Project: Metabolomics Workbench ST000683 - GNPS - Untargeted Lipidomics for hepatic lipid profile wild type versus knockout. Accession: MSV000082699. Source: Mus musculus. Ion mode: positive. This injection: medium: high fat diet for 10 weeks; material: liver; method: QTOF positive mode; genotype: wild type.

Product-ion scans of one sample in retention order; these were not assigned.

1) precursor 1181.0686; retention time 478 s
MAJOR (>30%) | 551.5030	577.5171	612.5558	1181.0610
MODERATE (5-30%) | 313.2735	339.2900	569.5150	586.5403	595.5291

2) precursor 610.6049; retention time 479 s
MAJOR (>30%) | 313.2724	337.2740	575.5035
MODERATE (5-30%) | 311.2576	339.2903	593.5150
MINOR (<5%) | 263.2388	577.5168

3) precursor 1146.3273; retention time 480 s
MAJOR (>30%) | 1146.3274
MODERATE (5-30%) | 281.0506	341.0180	355.0696	371.1007	429.0890	445.1189	503.1071	1111.2906
MINOR (<5%) | 207.0302	221.0831	223.0625	266.9988	295.1026	297.0838	369.1226	415.0338	519.1339	577.1276	593.1592	651.1423	741.1960	873.2081	889.2259	1095.2606	1112.2880	1142.6652

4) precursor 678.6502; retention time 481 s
MAJOR (>30%) | 678.6493
MODERATE (5-30%) | 59.0624	577.5717	643.5605	661.5634
MINOR (<5%) | 197.0796	198.0849	262.2508	277.2109	280.2506	335.2505	339.2865	340.2992	355.2862	355.3077	378.3256	379.2650	379.2895	380.2814	381.3093	580.5164	580.5434	580.5638	602.5789	602.5930	619.5140	641.4931	643.4392	643.5251	643.5923	660.6134	660.6337	660.6644	661.4516	661.4747	661.5161

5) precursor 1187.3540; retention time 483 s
MAJOR (>30%) | 1187.3607
MODERATE (5-30%) | 282.2787	566.5482	567.5598
MINOR (<5%) | 59.0638	264.2635	283.2806	310.3043	548.5045	548.5392	567.5224	576.5717	577.5173	591.4714	592.5010	617.4817	617.5097	617.5378	618.5007	618.5350	625.5305	823.7004	835.6364

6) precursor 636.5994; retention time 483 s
MAJOR (>30%) | 337.2740	339.2898	601.5195
MODERATE (5-30%) | 264.2677	313.2754	363.2892	618.6141	619.5259
MINOR (<5%) | 263.2368	289.2531	577.5320

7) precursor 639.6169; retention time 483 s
MAJOR (>30%) | 339.2884	340.2921	604.5357
MODERATE (5-30%) | 265.2530	337.2741	338.2774	341.3062	342.3091	603.5358	622.5473
MINOR (<5%) | 135.1171	247.2421	248.2457	266.2564	313.2747	366.3087	602.6145	606.1475

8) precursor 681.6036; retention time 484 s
MAJOR (>30%) | 608.3947	664.4573
MODERATE (5-30%) | 495.2661	496.2672	552.3303	681.6073
MINOR (<5%) | 440.2035	551.3283	607.3912

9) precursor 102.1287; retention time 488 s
MAJOR (>30%) | 60.0472	102.1276
MODERATE (5-30%) | 60.0829
MINOR (<5%) | 57.0744	58.0682	59.8982	74.0994	84.0814

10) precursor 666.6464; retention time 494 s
MAJOR (>30%) | 631.5596	649.5701
MODERATE (5-30%) | 290.2567	339.2885	340.2926	341.3043	342.3099	343.3135	363.2909	364.2948	365.2987	367.3033	369.3188	393.3010	395.3152	575.5031	648.6317
MINOR (<5%) | 59.0635	272.2455	282.2767	289.2529	291.2609	337.2755	338.2789	366.3090	368.3287	629.5567

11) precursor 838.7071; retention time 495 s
MAJOR (>30%) | 655.6196	779.6124
MODERATE (5-30%) | 654.6136	778.6065
MINOR (<5%) | 184.0744	836.0061

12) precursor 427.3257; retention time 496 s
MAJOR (>30%) | 418.3262	427.3284
MODERATE (5-30%) | 162.9444	185.1168	222.0186	264.2611	265.2724	418.8206
MINOR (<5%) | 81.0746	118.9214	136.9313	139.1173	240.0381	295.2033	308.2097	324.3236	406.3486	410.3044	410.3958
